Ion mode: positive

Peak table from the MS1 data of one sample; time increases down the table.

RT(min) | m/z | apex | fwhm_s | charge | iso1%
0.60 | 102.018 | 6.1e0 | 3 | - | -
0.61 | 185.981 | 1.2e1 | 6 | - | -
0.62 | 130.972 | 2.0e1 | 6 | - | -
0.62 | 118.944 | 9.1e0 | 3 | - | -
0.63 | 135.945 | 9.1e0 | 6 | - | -
0.63 | 145.939 | 2.2e1 | 6 | - | -
0.63 | 102.093 | 1.3e1 | 8 | - | -
0.64 | 113.967 | 5.1e1 | 15 | - | -
0.65 | 158.966 | 4.5e1 | 12 | - | -
0.66 | 112.113 | 1.7e1 | 4 | - | -
0.66 | 143.966 | 1.7e1 | 4 | - | -
0.70 | 328.904 | 2.2e1 | 3 | - | -
0.70 | 103.557 | 1.4e1 | 4 | - | -
0.70 | 203.919 | 1.1e1 | 4 | - | -
0.70 | 400.833 | 1.0e1 | 2 | - | -
0.71 | 123.042 | 4.8e1 | 5 | - | -
0.71 | 755.839 | 4.5e1 | 3 | - | -
0.71 | 481.851 | 4.3e1 | 2 | - | -
0.71 | 232.928 | 3.8e1 | 3 | - | -
0.71 | 871.811 | 3.4e1 | 3 | - | -
0.71 | 272.957 | 3.3e1 | 4 | - | -
0.71 | 559.850 | 3.2e1 | 3 | - | -
0.71 | 298.943 | 2.7e1 | 4 | - | -
0.71 | 369.877 | 2.5e1 | 3 | - | -
0.71 | 682.812 | 2.5e1 | 3 | - | -
0.71 | 841.827 | 2.5e1 | 2 | - | -
0.71 | 840.833 | 2.1e1 | 3 | - | -
0.71 | 302.910 | 2.0e1 | 4 | - | -
0.71 | 116.988 | 1.9e1 | 3 | - | -
0.71 | 275.972 | 1.6e1 | 3 | - | -
0.71 | 956.800 | 1.5e1 | 3 | - | -
0.71 | 142.968 | 1.2e1 | 3 | - | -
0.72 | 242.005 | 4.4e1 | 4 | - | -
0.72 | 483.862 | 4.1e1 | 4 | - | -
0.72 | 757.840 | 4.0e1 | 3 | - | -
0.72 | 583.897 | 3.8e1 | 4 | - | -
0.72 | 327.903 | 3.6e1 | 4 | - | -
0.72 | 117.950 | 2.6e1 | 4 | - | -
0.72 | 842.822 | 2.3e1 | 3 | - | -
0.73 | 584.886 | 4.5e1 | 3 | - | -
0.73 | 171.069 | 3.7e1 | 4 | - | -
0.73 | 368.879 | 3.7e1 | 3 | - | -
0.73 | 110.262 | 3.6e1 | 3 | - | -
0.73 | 787.804 | 3.4e1 | 4 | - | -
0.73 | 869.832 | 3.3e1 | 4 | - | -
0.73 | 898.785 | 2.0e1 | 4 | - | -
0.73 | 367.881 | 1.9e1 | 4 | - | -
0.74 | 399.830 | 2.8e1 | 3 | - | -
0.84 | 166.920 | 5.0e1 | 2 | - | -
0.84 | 336.958 | 3.6e1 | 3 | - | -
0.84 | 486.702 | 3.0e1 | 3 | - | -
0.85 | 133.063 | 3.8e1 | 2 | - | -
0.87 | 252.976 | 5.2e1 | 3 | - | -
0.87 | 388.898 | 2.3e1 | 5 | - | -
0.87 | 448.754 | 1.6e1 | 3 | - | -
0.88 | 177.067 | 4.3e1 | 4 | - | -
0.88 | 118.089 | 3.7e1 | 3 | - | -
0.88 | 203.054 | 3.6e1 | 4 | - | -
0.88 | 127.043 | 3.1e1 | 4 | - | -
0.93 | 115.042 | 4.6e1 | 4 | - | -
0.93 | 1569.491 | 2.9e1 | 3 | - | -
0.93 | 1228.369 | 2.8e1 | 3 | - | -
0.94 | 146.086 | 4.1e1 | 3 | - | -
0.94 | 157.013 | 2.8e1 | 3 | - | -
0.94 | 618.231 | 2.5e1 | 4 | - | -
0.94 | 603.144 | 2.5e1 | 3 | - | -
0.94 | 106.051 | 2.3e1 | 4 | - | -
0.95 | 360.153 | 5.1e1 | 4 | - | -
0.95 | 1407.938 | 4.2e1 | 3 | - | -
0.95 | 383.657 | 4.1e1 | 4 | - | -
0.95 | 175.112 | 2.6e1 | 5 | - | -
0.95 | 143.039 | 1.4e1 | 4 | - | -
0.96 | 133.063 | 3.3e1 | 6 | - | -
0.96 | 708.236 | 2.8e1 | 4 | - | -
0.96 | 1080.277 | 2.5e1 | 5 | - | -
0.96 | 354.108 | 2.4e1 | 7 | - | -
0.96 | 381.653 | 3.7e1 | 3 | - | -
0.96 | 1581.344 | 2.1e1 | 5 | - | -
0.97 | 776.118 | 5.2e1 | 7 | - | -
0.97 | 805.187 | 4.1e1 | 8 | - | -
0.97 | 229.161 | 3.6e1 | 3 | - | -
0.97 | 414.048 | 3.0e1 | 3 | - | -
0.97 | 1140.255 | 2.5e1 | 3 | - | -
0.98 | 1239.188 | 4.4e1 | 5 | - | -
0.98 | 553.065 | 3.8e1 | 5 | - | -
0.98 | 613.160 | 3.7e1 | 5 | - | -
0.98 | 157.017 | 2.5e1 | 6 | - | -
0.98 | 1246.152 | 1.5e1 | 2 | - | -
0.98 | 741.163 | 1.4e1 | 2 | - | -
0.99 | 210.943 | 1.9e1 | 5 | - | -
0.99 | 1216.190 | 1.8e1 | 3 | - | -
1.00 | 519.002 | 3.5e1 | 6 | - | -
1.01 | 537.076 | 8.4e0 | 4 | - | -
1.01 | 314.978 | 3.6e1 | 4 | - | -
1.01 | 463.070 | 2.0e1 | 6 | - | -
1.02 | 525.153 | 2.3e1 | 5 | - | -
1.02 | 102.052 | 1.3e1 | 2 | - | -
1.02 | 494.006 | 1.1e1 | 5 | - | -
1.02 | 175.119 | 1.0e1 | 6 | - | -
1.03 | 495.026 | 3.4e1 | 6 | - | -
